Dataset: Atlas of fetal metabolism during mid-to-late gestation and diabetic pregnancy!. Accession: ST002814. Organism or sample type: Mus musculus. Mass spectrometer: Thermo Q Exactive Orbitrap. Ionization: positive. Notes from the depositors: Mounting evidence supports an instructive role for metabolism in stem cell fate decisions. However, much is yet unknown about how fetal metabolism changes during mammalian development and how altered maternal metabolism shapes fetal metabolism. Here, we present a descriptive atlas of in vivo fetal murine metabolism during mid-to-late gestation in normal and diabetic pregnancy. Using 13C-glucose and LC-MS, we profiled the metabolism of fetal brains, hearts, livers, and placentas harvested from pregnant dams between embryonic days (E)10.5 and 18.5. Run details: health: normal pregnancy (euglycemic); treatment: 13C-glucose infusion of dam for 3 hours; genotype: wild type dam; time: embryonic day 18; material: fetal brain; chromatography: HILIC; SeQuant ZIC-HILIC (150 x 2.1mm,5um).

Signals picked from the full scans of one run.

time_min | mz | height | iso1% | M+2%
14.47 | 187.107 | 4.7e3 | - | -
14.47 | 331.944 | 4.0e3 | - | -
14.47 | 143.070 | 3.9e3 | - | -
14.53 | 370.981 | 1.3e4 | - | -
14.53 | 157.028 | 1.0e4 | - | -
14.53 | 277.094 | 8.3e3 | - | -
14.53 | 240.998 | 7.2e3 | - | -
14.53 | 104.059 | 6.4e3 | - | -
14.53 | 251.054 | 6.4e3 | - | -
14.59 | 212.175 | 6.2e4 | - | -
14.59 | 434.891 | 2.2e4 | - | -
14.59 | 212.016 | 2.1e4 | - | -
14.59 | 417.864 | 8.6e3 | - | -
14.59 | 497.887 | 8.2e3 | - | -
14.59 | 171.172 | 7.1e3 | - | -
14.59 | 220.132 | 4.7e3 | - | -
14.59 | 170.129 | 4.7e3 | - | -
14.59 | 136.076 | 4.5e3 | - | -
14.59 | 113.060 | 4.2e3 | - | -
14.65 | 439.846 | 5.6e3 | - | -
14.71 | 212.126 | 4.7e4 | - | -
14.71 | 274.993 | 2.3e4 | - | -
14.71 | 280.983 | 9.6e3 | - | -
14.71 | 437.924 | 8.4e3 | - | -
14.71 | 124.004 | 7.3e3 | - | -
14.71 | 118.073 | 6.8e3 | - | -
14.71 | 171.088 | 6.3e3 | - | -
14.71 | 157.080 | 4.9e3 | - | -
14.71 | 400.884 | 4.5e3 | - | -
14.71 | 454.869 | 4.5e3 | - | -
14.77 | 311.944 | 7.2e3 | - | -
14.83 | 212.105 | 3.8e4 | - | -
14.83 | 216.123 | 4.4e3 | - | -
14.83 | 185.154 | 3.9e3 | - | -
14.83 | 204.159 | 3.7e3 | - | -
14.89 | 212.013 | 5.3e4 | - | -
14.89 | 188.958 | 4.9e3 | - | -
14.89 | 171.053 | 4.9e3 | - | -
14.89 | 232.118 | 4.4e3 | - | -
14.89 | 135.080 | 4.3e3 | - | -
14.95 | 212.061 | 5.6e4 | 7 | -
14.95 | 212.178 | 5.2e4 | - | -
14.95 | 257.152 | 3.4e4 | - | -
14.95 | 284.196 | 1.7e4 | - | -
14.95 | 373.944 | 1.2e4 | - | -
14.95 | 335.157 | 6.0e3 | - | -
14.95 | 183.098 | 4.4e3 | - | -
14.95 | 226.107 | 4.3e3 | - | -
14.95 | 250.180 | 4.0e3 | - | -
14.95 | 198.007 | 3.8e3 | - | -
15.00 | 209.069 | 3.9e4 | - | -
15.00 | 198.001 | 2.8e4 | - | -
15.00 | 256.983 | 7.4e3 | - | -
15.00 | 453.902 | 6.9e3 | - | -
15.00 | 216.048 | 6.5e3 | - | -
15.00 | 257.967 | 6.0e3 | - | -
15.00 | 169.086 | 4.5e3 | - | -
15.00 | 190.957 | 4.4e3 | - | -
15.00 | 184.133 | 4.0e3 | - | -
15.06 | 212.130 | 5.5e4 | - | -
15.06 | 375.936 | 1.8e4 | - | -
15.06 | 233.967 | 1.2e4 | - | -
15.06 | 294.025 | 6.4e3 | - | -
15.06 | 275.978 | 6.3e3 | - | -
15.06 | 102.013 | 5.6e3 | - | -
15.06 | 235.977 | 4.2e3 | - | -
15.12 | 251.978 | 1.7e4 | - | -
15.12 | 378.900 | 1.4e4 | - | -
15.12 | 304.936 | 8.3e3 | - | -
15.12 | 267.976 | 5.4e3 | - | -
15.12 | 419.914 | 5.2e3 | - | -
15.12 | 116.002 | 5.0e3 | - | -
15.12 | 124.044 | 4.9e3 | - | -
15.12 | 352.971 | 4.8e3 | - | -
15.12 | 143.070 | 4.4e3 | - | -
15.12 | 199.014 | 4.2e3 | - | -
15.18 | 197.017 | 5.5e4 | - | -
15.18 | 250.994 | 2.6e4 | - | -
15.18 | 247.982 | 8.5e3 | - | -
15.18 | 325.960 | 5.8e3 | - | -
15.18 | 331.944 | 4.4e3 | - | -
15.18 | 150.027 | 4.4e3 | - | -
15.18 | 380.191 | 3.5e3 | - | -
15.23 | 351.937 | 2.6e4 | 14 | -
15.23 | 346.981 | 2.3e4 | - | -
15.23 | 239.964 | 1.1e4 | - | -
15.23 | 277.957 | 9.5e3 | - | -
15.23 | 403.937 | 7.7e3 | - | -
15.23 | 260.997 | 5.6e3 | - | -
15.23 | 203.993 | 5.5e3 | - | -
15.23 | 545.998 | 5.5e3 | - | -
15.23 | 313.954 | 4.4e3 | - | -
15.23 | 153.958 | 3.6e3 | - | -
15.29 | 240.048 | 6.3e3 | - | -
15.29 | 223.980 | 5.4e3 | - | -
15.29 | 259.962 | 4.7e3 | - | -
15.29 | 375.925 | 4.6e3 | - | -
15.29 | 112.076 | 4.0e3 | - | -
15.35 | 173.017 | 1.3e4 | - | -
15.35 | 199.980 | 5.6e3 | - | -
15.35 | 245.019 | 4.9e3 | - | -
15.35 | 100.040 | 4.8e3 | - | -
15.35 | 226.180 | 4.2e3 | - | -
15.35 | 117.091 | 3.8e3 | - | -
15.41 | 212.174 | 3.8e4 | - | -
15.41 | 269.004 | 8.2e3 | - | -
15.47 | 212.011 | 4.5e4 | - | -
15.47 | 212.078 | 9.4e3 | - | -
15.47 | 452.880 | 8.8e3 | - | -
15.47 | 621.568 | 4.9e3 | - | -
15.47 | 155.990 | 4.6e3 | - | -
15.47 | 538.838 | 4.6e3 | - | -
15.53 | 297.959 | 2.7e4 | - | -
15.53 | 202.068 | 1.7e4 | - | -
15.53 | 96.958 | 1.4e4 | - | -
15.53 | 195.974 | 8.1e3 | - | -
15.53 | 219.989 | 5.1e3 | - | -
15.53 | 370.233 | 4.1e3 | - | -
15.58 | 137.984 | 4.3e4 | - | -
15.58 | 174.001 | 1.5e4 | - | -
15.58 | 178.903 | 6.0e3 | - | -
15.58 | 156.003 | 4.8e3 | - | -
15.58 | 202.155 | 4.6e3 | - | -
15.58 | 299.955 | 4.4e3 | - | -
15.64 | 273.959 | 3.9e4 | - | -
15.64 | 162.070 | 9.1e3 | - | -
15.64 | 158.112 | 6.1e3 | - | -
15.64 | 217.082 | 5.7e3 | - | -
15.64 | 256.175 | 5.6e3 | - | -
15.64 | 337.940 | 5.1e3 | - | -
15.64 | 192.159 | 4.8e3 | - | -
15.64 | 437.898 | 4.7e3 | - | -
15.64 | 171.053 | 4.2e3 | - | -
15.70 | 374.903 | 2.1e4 | - | -
15.70 | 274.943 | 1.2e4 | - | -
15.70 | 300.922 | 9.8e3 | - | -
15.70 | 89.108 | 9.7e3 | - | -
15.70 | 359.921 | 8.4e3 | - | -
15.70 | 222.946 | 5.7e3 | - | -
15.70 | 240.918 | 4.8e3 | - | -
15.76 | 219.983 | 3.1e4 | - | -
15.76 | 418.892 | 2.0e4 | - | -
15.76 | 126.053 | 1.8e4 | - | -
15.76 | 159.162 | 6.8e3 | - | -
15.76 | 161.999 | 6.6e3 | - | -
15.76 | 244.933 | 6.1e3 | - | -
15.76 | 220.919 | 6.0e3 | - | -
15.76 | 215.076 | 6.0e3 | - | -
15.76 | 340.028 | 5.7e3 | - | -
15.76 | 173.136 | 5.0e3 | - | -
15.76 | 158.187 | 4.9e3 | - | -
15.82 | 136.950 | 2.1e4 | - | -
15.82 | 158.218 | 5.7e3 | - | -
15.82 | 243.965 | 5.3e3 | - | -
15.82 | 458.885 | 5.2e3 | - | -
15.82 | 142.939 | 3.8e3 | - | -
15.88 | 198.962 | 7.5e3 | - | -
15.93 | 195.983 | 2.5e4 | - | -
15.93 | 199.996 | 1.3e4 | - | -
15.93 | 218.895 | 1.3e4 | - | -
15.93 | 422.864 | 1.1e4 | - | -
15.93 | 215.973 | 9.0e3 | - | -
15.93 | 261.945 | 8.8e3 | - | -
15.93 | 122.970 | 7.6e3 | - | -
15.93 | 121.973 | 7.0e3 | - | -
15.93 | 438.840 | 6.4e3 | - | -
15.93 | 118.073 | 6.4e3 | - | -
15.93 | 356.005 | 5.9e3 | - | -
15.93 | 179.010 | 5.5e3 | - | -
15.93 | 140.959 | 5.2e3 | - | -
15.93 | 168.044 | 5.1e3 | - | -
15.93 | 180.904 | 5.1e3 | - | -
15.93 | 158.144 | 4.4e3 | - | -
15.93 | 238.898 | 4.3e3 | - | -
15.93 | 104.060 | 4.0e3 | - | -
15.93 | 419.892 | 4.0e3 | - | -
16.00 | 340.915 | 2.0e4 | - | -
16.00 | 262.938 | 8.3e3 | - | -
16.00 | 196.967 | 8.3e3 | - | -
16.00 | 117.139 | 4.9e3 | - | -
16.05 | 162.929 | 4.6e4 | - | -
16.05 | 296.925 | 2.5e4 | - | -
16.05 | 159.996 | 8.4e3 | - | -
16.05 | 178.969 | 6.8e3 | - | -
16.05 | 144.043 | 5.5e3 | - | -
16.05 | 160.901 | 5.1e3 | - | -
16.05 | 187.096 | 4.7e3 | - | -
16.05 | 196.118 | 4.4e3 | - | -
16.05 | 246.923 | 3.7e3 | - | -
16.11 | 203.956 | 4.0e4 | - | -
16.11 | 256.058 | 3.3e4 | - | -
16.11 | 120.024 | 9.1e3 | - | -
16.11 | 524.856 | 8.1e3 | - | -
16.11 | 306.928 | 7.8e3 | - | -
16.11 | 222.921 | 7.8e3 | - | -
16.11 | 384.905 | 7.5e3 | - | -
16.11 | 190.144 | 4.7e3 | - | -
16.11 | 214.939 | 4.0e3 | - | -
16.17 | 120.972 | 5.9e4 | - | -
16.17 | 212.174 | 3.2e4 | - | -
